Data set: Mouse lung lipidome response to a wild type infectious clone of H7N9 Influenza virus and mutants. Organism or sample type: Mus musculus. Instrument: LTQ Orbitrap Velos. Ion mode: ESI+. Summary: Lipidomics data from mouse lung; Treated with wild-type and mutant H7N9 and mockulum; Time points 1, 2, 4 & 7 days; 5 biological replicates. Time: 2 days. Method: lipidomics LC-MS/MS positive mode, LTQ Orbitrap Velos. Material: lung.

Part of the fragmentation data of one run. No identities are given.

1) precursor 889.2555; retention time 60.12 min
184.040 | 8; 283.107 | 6; 506.369 | 13; 592.374 | 11; 604.397 | 12; 605.396 | 9; 629.601 | 6; 681.714 | 6; 703.700 | 21; 704.613 | 22;
705.711 | 21; 706.738 | 6; 775.829 | 6; 783.716 | 7; 801.598 | 40; 802.701 | 35; 804.499 | 10; 807.735 | 19; 825.757 | 8; 826.814 | 7;
828.659 | 38; 829.644 | 100; 830.621 | 48; 831.564 | 6; 844.119 | 16; 852.680 | 7; 870.665 | 48; 871.738 | 58

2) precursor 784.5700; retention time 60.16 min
146.981 | 100; 184.072 | 84; 185.076 | 4; 207.997 | 6; 441.235 | 4; 579.531 | 48; 601.513 | 83; 643.594 | 4; 725.504 | 51; 784.578 | 30

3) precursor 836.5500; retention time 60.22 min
650.859 | 4; 651.623 | 66; 652.636 | 5; 653.613 | 14; 775.713 | 3; 776.694 | 71; 777.567 | 100; 778.330 | 4

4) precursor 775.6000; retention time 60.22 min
164.007 | 3; 184.072 | 100; 185.076 | 15; 186.077 | 4; 634.584 | 7; 651.586 | 5; 732.496 | 6

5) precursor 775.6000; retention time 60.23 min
184.047 | 16; 185.027 | 3; 633.690 | 8; 634.664 | 100; 635.377 | 4; 650.650 | 3; 651.671 | 7; 732.577 | 7; 757.817 | 3

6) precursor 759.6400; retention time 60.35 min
183.951 | 100; 184.989 | 4; 617.640 | 4; 618.601 | 46; 661.651 | 6; 700.554 | 4; 741.657 | 21

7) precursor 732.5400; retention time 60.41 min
184.016 | 76; 364.256 | 6; 365.256 | 9; 366.264 | 5; 392.320 | 8; 393.275 | 12; 394.298 | 8; 591.607 | 100; 714.731 | 8

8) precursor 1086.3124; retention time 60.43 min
237.098 | 4; 250.976 | 5; 267.021 | 6; 281.101 | 23; 295.116 | 3; 341.062 | 16; 355.084 | 81; 371.042 | 11; 429.160 | 53; 445.137 | 17;
459.343 | 3; 485.456 | 3; 503.140 | 59; 577.177 | 18; 748.916 | 3; 799.281 | 8; 1012.053 | 3; 1020.294 | 3; 1021.234 | 4; 1026.039 | 6;
1027.025 | 3; 1035.409 | 7; 1036.610 | 27; 1037.292 | 100; 1050.737 | 8; 1051.426 | 38; 1067.982 | 14; 1069.056 | 5

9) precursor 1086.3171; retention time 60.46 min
267.083 | 10; 268.018 | 5; 281.048 | 22; 281.733 | 6; 327.006 | 5; 341.077 | 9; 343.010 | 4; 355.064 | 42; 356.097 | 24; 357.114 | 18;
371.103 | 4; 372.101 | 6; 373.140 | 7; 429.139 | 21; 430.163 | 22; 431.127 | 5; 445.083 | 8; 503.253 | 10; 504.133 | 13; 505.099 | 23;
577.326 | 7; 578.155 | 5; 579.286 | 5; 858.383 | 5; 1023.391 | 6; 1038.201 | 18; 1039.217 | 100; 1053.298 | 49

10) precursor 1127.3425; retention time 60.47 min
300.335 | 25; 340.148 | 28; 414.345 | 19; 429.262 | 31; 498.323 | 23; 522.568 | 33; 526.429 | 21; 669.794 | 19; 756.551 | 26; 808.343 | 41;
814.733 | 28; 834.897 | 20; 837.936 | 37; 860.175 | 20; 895.787 | 64; 916.293 | 37; 920.283 | 30; 964.180 | 54; 980.912 | 30; 982.524 | 19;
986.943 | 28; 1001.672 | 36; 1023.745 | 28; 1066.863 | 31; 1067.924 | 43; 1070.432 | 80; 1091.213 | 45; 1109.212 | 100

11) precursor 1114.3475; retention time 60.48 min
281.087 | 30; 281.973 | 10; 324.954 | 6; 340.966 | 26; 355.030 | 100; 355.986 | 42; 371.110 | 19; 372.116 | 8; 415.103 | 5; 416.183 | 6;
429.040 | 50; 430.095 | 36; 445.172 | 13; 446.094 | 5; 503.085 | 38; 504.155 | 24; 519.150 | 4; 520.206 | 5; 577.215 | 16; 578.147 | 7;
810.561 | 5; 1037.424 | 6; 1038.335 | 39; 1051.375 | 7; 1052.324 | 36; 1069.568 | 12; 1070.220 | 8; 1096.882 | 6

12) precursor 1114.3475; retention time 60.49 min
264.995 | 3; 266.948 | 12; 280.988 | 26; 324.988 | 6; 340.998 | 18; 355.030 | 100; 371.074 | 15; 415.174 | 6; 429.138 | 55; 445.132 | 17;
503.092 | 61; 519.205 | 5; 577.292 | 7; 815.171 | 3; 1012.602 | 3; 1037.224 | 30; 1050.754 | 3; 1051.372 | 20; 1067.902 | 4; 1068.718 | 31;
1069.762 | 12

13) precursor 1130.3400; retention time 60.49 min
295.029 | 24; 353.163 | 39; 385.017 | 28; 429.164 | 30; 472.667 | 22; 498.454 | 24; 597.534 | 20; 601.250 | 27; 661.542 | 25; 735.842 | 41;
752.997 | 86; 784.445 | 27; 821.843 | 34; 830.797 | 53; 859.596 | 17; 889.691 | 25; 897.862 | 17; 968.826 | 100; 1006.984 | 48; 1011.640 | 27;
1025.879 | 20; 1030.077 | 59; 1041.709 | 45; 1048.924 | 56; 1057.830 | 33; 1069.956 | 34; 1077.168 | 27; 1111.893 | 64

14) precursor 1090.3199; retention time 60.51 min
281.157 | 6; 283.103 | 9; 341.180 | 5; 343.047 | 8; 355.141 | 23; 356.087 | 10; 357.044 | 19; 358.127 | 7; 371.149 | 5; 429.068 | 7;
430.178 | 7; 431.189 | 15; 432.216 | 6; 447.421 | 5; 503.153 | 10; 504.261 | 5; 505.165 | 25; 506.232 | 9; 521.541 | 6; 579.542 | 8;
684.203 | 4; 803.241 | 5; 967.773 | 10; 1024.830 | 9; 1025.449 | 5; 1040.333 | 34; 1041.343 | 100; 1055.323 | 32

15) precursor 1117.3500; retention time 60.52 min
281.128 | 49; 282.084 | 17; 341.101 | 26; 342.026 | 9; 343.043 | 17; 355.092 | 100; 356.150 | 55; 357.166 | 47; 358.116 | 23; 371.145 | 10;
429.175 | 49; 430.165 | 45; 431.156 | 55; 432.294 | 16; 445.275 | 10; 446.237 | 19; 503.208 | 14; 504.225 | 16; 505.283 | 46; 506.240 | 16;
579.230 | 18; 613.864 | 8; 800.100 | 9; 1038.477 | 9; 1039.499 | 17; 1040.437 | 67; 1054.312 | 42; 1099.072 | 11

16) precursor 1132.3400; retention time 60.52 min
264.232 | 50; 347.431 | 72; 365.214 | 47; 429.307 | 39; 430.096 | 72; 491.963 | 57; 498.258 | 56; 503.180 | 48; 505.945 | 30; 628.802 | 25;
646.543 | 67; 654.941 | 57; 682.848 | 65; 710.553 | 49; 756.839 | 45; 854.010 | 54; 870.842 | 31; 946.590 | 76; 1002.017 | 91; 1014.021 | 100;
1051.826 | 45; 1069.294 | 80; 1069.983 | 36; 1072.207 | 47; 1075.677 | 23; 1083.289 | 43; 1086.790 | 34; 1114.957 | 56

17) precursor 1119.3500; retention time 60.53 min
264.283 | 54; 281.021 | 24; 282.053 | 33; 283.057 | 35; 355.170 | 37; 356.176 | 46; 357.143 | 100; 358.146 | 41; 430.056 | 25; 431.135 | 63;
432.123 | 35; 503.154 | 20; 504.192 | 35; 505.154 | 36; 506.092 | 19; 507.136 | 18; 508.303 | 18; 614.732 | 92; 616.886 | 27; 632.723 | 100;
633.774 | 58; 956.812 | 56; 958.005 | 19; 1041.404 | 33; 1042.326 | 63; 1056.426 | 47; 1101.141 | 22; 1102.020 | 28

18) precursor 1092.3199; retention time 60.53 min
142.835 | 77; 221.827 | 81; 264.267 | 87; 453.501 | 94; 501.994 | 88; 728.887 | 92; 838.198 | 100

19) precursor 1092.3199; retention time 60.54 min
1043.391 | 100

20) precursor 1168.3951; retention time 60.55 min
1013.495 | 9; 1069.097 | 30; 1069.724 | 100; 1070.732 | 32; 1096.009 | 3; 1151.075 | 8

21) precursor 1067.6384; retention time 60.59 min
787.326 | 18; 843.389 | 89; 899.452 | 100; 955.514 | 95; 1011.575 | 16

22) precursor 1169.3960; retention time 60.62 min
589.597 | 26; 640.342 | 20; 688.518 | 20; 726.700 | 23; 735.735 | 23; 760.827 | 29; 768.569 | 24; 772.945 | 26; 835.872 | 37; 916.361 | 26;
985.043 | 24; 1039.915 | 41; 1044.876 | 25; 1047.932 | 24; 1069.620 | 27; 1070.793 | 87; 1071.690 | 99; 1072.327 | 19; 1089.826 | 100; 1097.342 | 19;
1097.950 | 49; 1100.125 | 25; 1111.448 | 36; 1112.085 | 29; 1113.383 | 33; 1115.122 | 24; 1152.990 | 48; 1154.005 | 98

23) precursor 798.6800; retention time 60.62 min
184.006 | 57; 544.387 | 4; 613.709 | 7; 615.572 | 4; 618.685 | 13; 636.592 | 6; 656.641 | 3; 657.624 | 100; 658.504 | 3; 738.602 | 3;
739.584 | 53; 740.573 | 7; 755.559 | 18; 756.712 | 5; 780.707 | 82; 781.690 | 5

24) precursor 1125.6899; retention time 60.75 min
344.419 | 11; 497.244 | 6; 627.390 | 6; 655.863 | 9; 672.359 | 6; 698.863 | 6; 769.707 | 8; 836.569 | 35; 870.043 | 6; 994.723 | 9;
995.868 | 9; 1038.059 | 12; 1047.580 | 9; 1063.245 | 14; 1063.907 | 7; 1065.049 | 7; 1065.945 | 24; 1067.039 | 10; 1067.839 | 100; 1069.085 | 15;
1079.272 | 8; 1080.881 | 20; 1082.255 | 12; 1089.785 | 7; 1095.365 | 6; 1107.220 | 26; 1107.933 | 33; 1108.665 | 12

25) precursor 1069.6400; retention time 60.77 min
788.327 | 9; 789.333 | 13; 843.391 | 6; 844.393 | 43; 845.396 | 70; 899.449 | 5; 900.455 | 39; 901.458 | 93; 956.518 | 26; 957.521 | 100;
1013.584 | 18

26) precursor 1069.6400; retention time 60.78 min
956.639 | 4; 957.606 | 16; 1012.694 | 15; 1013.651 | 100; 1014.485 | 4

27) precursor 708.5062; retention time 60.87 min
184.072 | 26; 185.076 | 5; 439.202 | 7; 495.263 | 85; 551.326 | 100; 607.388 | 46; 663.450 | 8

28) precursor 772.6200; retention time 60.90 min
183.993 | 100; 532.438 | 6; 630.769 | 3; 631.640 | 57; 713.533 | 8; 729.587 | 5; 754.693 | 8

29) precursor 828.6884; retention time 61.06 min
184.021 | 37; 605.495 | 4; 629.668 | 3; 643.618 | 19; 645.636 | 5; 648.671 | 6; 685.816 | 7; 686.702 | 12; 687.691 | 100; 688.683 | 5;
705.693 | 9; 768.691 | 11; 769.591 | 56; 770.615 | 21; 785.645 | 41; 786.686 | 10; 798.461 | 5; 809.948 | 13; 810.793 | 62; 811.716 | 7;
819.910 | 4

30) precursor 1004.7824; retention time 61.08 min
253.135 | 7; 467.301 | 4; 601.724 | 4; 623.720 | 24; 624.666 | 84; 625.603 | 100; 723.725 | 6; 757.847 | 4; 786.655 | 5; 792.640 | 4;
810.826 | 5; 835.592 | 6; 836.771 | 5; 881.780 | 4; 885.144 | 8; 899.961 | 4; 906.060 | 4; 923.552 | 9; 942.083 | 10; 944.709 | 7;
945.739 | 6; 948.609 | 6; 955.671 | 4; 960.157 | 9; 961.833 | 7; 986.438 | 6; 987.105 | 41; 987.959 | 5

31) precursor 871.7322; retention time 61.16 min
184.068 | 7; 506.269 | 5; 577.621 | 7; 615.573 | 13; 633.428 | 11; 685.635 | 8; 686.729 | 89; 687.701 | 6; 688.681 | 42; 730.420 | 7;
731.629 | 50; 732.307 | 6; 757.737 | 5; 773.476 | 5; 785.571 | 5; 786.653 | 11; 809.909 | 9; 811.809 | 62; 812.638 | 100; 813.759 | 41;
825.935 | 5; 828.758 | 14; 829.653 | 40; 835.860 | 9; 853.710 | 80; 854.701 | 16; 855.718 | 6; 862.664 | 6

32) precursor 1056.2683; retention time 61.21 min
250.966 | 11; 266.979 | 29; 267.993 | 12; 281.025 | 35; 282.064 | 11; 282.908 | 6; 297.095 | 10; 325.128 | 18; 325.999 | 7; 326.990 | 4;
341.003 | 42; 342.078 | 25; 355.154 | 100; 356.126 | 36; 371.132 | 92; 372.106 | 49; 429.176 | 63; 430.101 | 25; 445.116 | 71; 446.161 | 55;
463.273 | 11; 503.151 | 9; 504.092 | 11; 519.296 | 16; 520.224 | 21; 594.195 | 9; 997.379 | 5; 1039.908 | 9

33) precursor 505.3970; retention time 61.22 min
174.108 | 4; 191.176 | 4; 281.101 | 5; 282.093 | 8; 283.229 | 13; 307.304 | 5; 311.319 | 6; 312.296 | 5; 315.324 | 4; 319.361 | 5;
330.355 | 4; 343.144 | 6; 375.374 | 4; 379.226 | 6; 406.380 | 5; 415.491 | 4; 417.107 | 16; 431.415 | 14; 444.961 | 12; 447.397 | 11;
455.507 | 5; 460.342 | 31; 469.453 | 6; 475.496 | 5; 477.584 | 5; 487.460 | 100; 488.590 | 30; 496.919 | 14

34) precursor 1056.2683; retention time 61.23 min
222.920 | 3; 248.945 | 5; 250.906 | 11; 264.992 | 4; 266.927 | 32; 280.956 | 39; 285.058 | 3; 297.071 | 7; 324.967 | 16; 340.964 | 54;
355.007 | 100; 355.969 | 6; 371.045 | 96; 415.104 | 5; 429.025 | 62; 445.084 | 94; 503.145 | 22; 519.110 | 25; 650.635 | 3; 1037.992 | 9

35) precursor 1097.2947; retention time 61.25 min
331.292 | 42; 354.182 | 31; 373.296 | 28; 574.354 | 38; 684.559 | 32; 693.450 | 31; 701.713 | 67; 710.713 | 52; 713.179 | 95; 731.188 | 51;
760.771 | 46; 765.845 | 52; 796.782 | 41; 801.315 | 45; 835.630 | 41; 852.641 | 51; 912.793 | 54; 979.976 | 39; 982.649 | 72; 1010.409 | 29;
1025.094 | 87; 1027.074 | 68; 1033.532 | 43; 1035.811 | 57; 1054.931 | 63; 1080.063 | 100; 1081.033 | 61; 1083.027 | 37

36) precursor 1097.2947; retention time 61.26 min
279.347 | 19; 297.839 | 16; 461.772 | 14; 521.265 | 14; 536.542 | 16; 541.489 | 17; 684.040 | 14; 781.503 | 21; 784.041 | 48; 808.734 | 20;
809.994 | 20; 813.564 | 26; 822.037 | 16; 825.984 | 15; 835.858 | 34; 838.880 | 14; 876.470 | 14; 889.719 | 17; 966.687 | 18; 1035.049 | 19;
1037.006 | 23; 1038.219 | 29; 1038.840 | 19; 1040.173 | 16; 1047.413 | 36; 1055.177 | 22; 1079.022 | 100; 1079.783 | 71

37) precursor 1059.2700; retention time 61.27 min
250.939 | 22; 267.011 | 31; 269.043 | 23; 281.148 | 32; 283.071 | 24; 341.052 | 30; 342.049 | 24; 343.026 | 25; 344.071 | 23; 355.046 | 100;
355.952 | 52; 357.018 | 52; 371.003 | 69; 372.124 | 45; 373.006 | 44; 374.135 | 23; 429.119 | 26; 430.202 | 50; 431.117 | 26; 432.218 | 19;
445.048 | 51; 446.100 | 72; 447.042 | 44; 447.945 | 18; 503.191 | 18; 521.145 | 26; 577.581 | 41; 1040.898 | 22

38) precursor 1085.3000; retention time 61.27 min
252.027 | 18; 267.043 | 32; 281.072 | 23; 282.112 | 25; 341.070 | 36; 342.195 | 24; 355.075 | 95; 356.063 | 49; 371.037 | 64; 372.098 | 29;
424.413 | 17; 429.019 | 21; 445.134 | 100; 446.227 | 47; 461.415 | 35; 481.328 | 29; 503.123 | 20; 504.167 | 28; 519.255 | 21; 520.196 | 25;
603.675 | 35; 639.767 | 17; 747.585 | 16; 898.185 | 24; 1025.153 | 27; 1039.955 | 24; 1067.154 | 56; 1067.974 | 40

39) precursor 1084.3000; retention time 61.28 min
267.032 | 19; 281.169 | 25; 324.991 | 10; 341.076 | 75; 355.167 | 91; 371.152 | 100; 429.086 | 34; 438.785 | 10; 445.189 | 63; 509.428 | 10;
519.167 | 21; 722.779 | 14; 809.910 | 13; 827.700 | 11; 836.840 | 11; 943.886 | 12; 958.173 | 8; 961.530 | 9; 1024.197 | 12; 1025.009 | 14;
1025.789 | 12; 1027.429 | 14; 1028.685 | 15; 1048.136 | 22; 1050.031 | 11; 1054.139 | 8; 1066.199 | 93; 1067.146 | 28

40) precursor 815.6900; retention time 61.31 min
183.970 | 100; 184.956 | 19; 185.940 | 6; 796.731 | 11; 797.729 | 21

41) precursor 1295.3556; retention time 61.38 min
267.007 | 4; 325.124 | 6; 328.968 | 12; 355.193 | 22; 357.766 | 5; 371.329 | 5; 416.422 | 6; 428.716 | 5; 430.133 | 7; 485.250 | 4;
501.349 | 4; 503.247 | 13; 522.180 | 3; 577.169 | 12; 578.282 | 14; 677.593 | 3; 802.772 | 20; 812.958 | 6; 835.813 | 10; 1006.837 | 4;
1039.357 | 7; 1117.860 | 5; 1234.793 | 5; 1236.373 | 6; 1245.328 | 8; 1252.525 | 5; 1261.360 | 100; 1278.573 | 6

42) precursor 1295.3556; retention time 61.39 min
281.036 | 9; 325.934 | 8; 355.050 | 7; 355.950 | 4; 429.044 | 13; 445.138 | 5; 446.149 | 3; 503.135 | 13; 812.599 | 3; 1242.400 | 7;
1243.495 | 6; 1260.236 | 100; 1276.728 | 5

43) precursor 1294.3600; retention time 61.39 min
266.928 | 5; 281.020 | 12; 327.121 | 18; 340.998 | 14; 355.074 | 27; 369.214 | 8; 371.122 | 16; 385.266 | 15; 401.384 | 9; 429.156 | 34;
445.373 | 10; 503.251 | 24; 1092.177 | 17; 1148.745 | 12; 1220.992 | 10; 1226.691 | 41; 1234.147 | 8; 1243.482 | 14; 1250.364 | 5; 1257.975 | 34;
1259.338 | 100; 1260.094 | 11; 1277.059 | 31

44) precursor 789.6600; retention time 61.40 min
184.031 | 100; 185.016 | 25; 185.996 | 7; 604.678 | 6; 771.685 | 13

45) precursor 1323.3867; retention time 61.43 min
281.051 | 30; 282.268 | 26; 283.097 | 4; 325.067 | 9; 341.009 | 33; 355.123 | 58; 356.255 | 18; 357.235 | 12; 371.266 | 22; 372.109 | 12;
373.238 | 8; 400.974 | 6; 427.857 | 4; 428.937 | 77; 431.077 | 45; 445.248 | 9; 486.521 | 12; 503.206 | 100; 504.067 | 9; 505.116 | 11;
1022.351 | 11; 1039.249 | 9; 1074.194 | 5; 1244.177 | 8; 1258.751 | 6; 1259.688 | 19; 1260.855 | 86; 1261.528 | 65

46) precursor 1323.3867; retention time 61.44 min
267.023 | 10; 281.140 | 25; 325.914 | 11; 327.095 | 5; 341.102 | 20; 341.942 | 14; 355.047 | 49; 356.043 | 9; 371.197 | 8; 373.345 | 7;
415.198 | 18; 416.289 | 6; 429.231 | 100; 430.196 | 39; 445.241 | 7; 446.236 | 19; 503.140 | 31; 504.179 | 17; 519.203 | 5; 520.254 | 3;
575.648 | 5; 632.541 | 5; 633.759 | 20; 651.177 | 5; 1038.483 | 7; 1243.843 | 30; 1260.186 | 42

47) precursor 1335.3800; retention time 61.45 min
560.552 | 48; 658.685 | 10; 682.572 | 26; 749.385 | 22; 869.726 | 18; 872.029 | 63; 918.229 | 14; 958.933 | 50; 969.900 | 30; 970.701 | 100;
1083.228 | 32; 1130.136 | 40; 1175.020 | 62; 1300.938 | 38

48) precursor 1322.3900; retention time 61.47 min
267.026 | 6; 281.136 | 20; 324.973 | 14; 326.973 | 11; 340.975 | 30; 355.144 | 58; 369.204 | 5; 371.193 | 22; 401.160 | 5; 429.143 | 100;
429.995 | 6; 445.222 | 6; 503.207 | 50; 519.265 | 12; 633.900 | 9; 868.694 | 7; 934.463 | 8; 956.969 | 4; 1012.847 | 4; 1015.845 | 9;
1037.439 | 14; 1189.769 | 5; 1243.466 | 18; 1256.738 | 14; 1258.585 | 21; 1259.442 | 59; 1304.997 | 6

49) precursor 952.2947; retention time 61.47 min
237.020 | 15; 607.189 | 3; 681.186 | 6; 902.626 | 12; 903.270 | 100

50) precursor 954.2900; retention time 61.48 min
97.865 | 4; 154.178 | 5; 163.061 | 5; 182.991 | 5; 191.239 | 5; 229.915 | 4; 237.078 | 100; 238.077 | 25; 239.074 | 18; 277.029 | 4;
279.914 | 4; 311.094 | 6; 335.972 | 4; 343.292 | 5; 435.512 | 4; 607.871 | 4; 665.404 | 4; 678.374 | 5; 751.962 | 4; 815.457 | 4

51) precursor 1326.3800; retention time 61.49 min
281.140 | 17; 283.941 | 8; 285.106 | 10; 328.047 | 14; 341.010 | 9; 341.951 | 28; 343.114 | 23; 344.125 | 21; 348.060 | 15; 355.107 | 10;
357.250 | 29; 372.348 | 26; 429.132 | 47; 430.204 | 8; 431.322 | 12; 432.146 | 25; 433.188 | 22; 445.125 | 9; 505.025 | 13; 506.198 | 50;
836.035 | 21; 1021.900 | 6; 1025.293 | 5; 1246.980 | 19; 1263.011 | 100; 1263.896 | 37; 1271.012 | 10; 1280.099 | 8
